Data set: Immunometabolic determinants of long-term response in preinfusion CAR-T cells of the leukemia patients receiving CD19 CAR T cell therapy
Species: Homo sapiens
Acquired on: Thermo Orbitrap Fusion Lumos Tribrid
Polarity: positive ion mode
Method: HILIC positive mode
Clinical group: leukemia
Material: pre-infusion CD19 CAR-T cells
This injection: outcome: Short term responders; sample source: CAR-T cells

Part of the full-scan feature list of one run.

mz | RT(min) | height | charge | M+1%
443.2251 | 14.80 | 9.1e4 | - | -
381.1893 | 14.80 | 8.9e4 | - | -
101.0709 | 14.81 | 4.1e5 | - | -
115.0865 | 14.83 | 5.1e5 | - | -
113.1072 | 14.84 | 9.2e5 | - | -
114.0913 | 14.84 | 7.6e5 | - | -
258.1700 | 14.84 | 9.3e4 | - | -
140.0818 | 14.85 | 9.7e5 | - | -
163.0978 | 14.85 | 6.8e5 | - | -
95.0603 | 14.85 | 5.1e5 | - | -
86.0838 | 14.85 | 3.9e5 | - | -
112.0869 | 14.85 | 3.7e5 | - | -
76.0393 | 14.85 | 2.8e5 | - | -
109.0760 | 14.85 | 2.2e5 | - | -
100.0631 | 14.85 | 1.9e5 | - | -
178.1088 | 14.85 | 1.7e5 | - | -
158.0924 | 14.85 | 1.6e5 | - | -
167.0928 | 14.85 | 1.4e5 | - | -
165.0771 | 14.85 | 1.3e5 | - | -
154.0975 | 14.85 | 1.2e5 | - | -
177.1133 | 14.85 | 1.0e5 | - | -
142.0611 | 14.85 | 1.0e5 | - | -
120.0556 | 14.85 | 1.0e5 | - | -
243.1346 | 14.85 | 8.8e4 | - | -
100.0392 | 14.85 | 8.7e4 | - | -
114.0742 | 14.88 | 1.1e5 | - | -
113.1072 | 14.89 | 9.6e5 | - | -
279.2319 | 14.89 | 9.6e4 | - | -
366.3002 | 14.89 | 8.9e4 | - | -
97.0759 | 14.91 | 8.4e5 | - | -
229.2357 | 14.92 | 1.2e5 | - | -
277.1796 | 14.93 | 9.0e4 | - | -
171.1491 | 14.96 | 4.2e5 | - | -
113.1072 | 14.97 | 9.4e5 | - | -
95.0855 | 14.97 | 3.2e5 | - | -
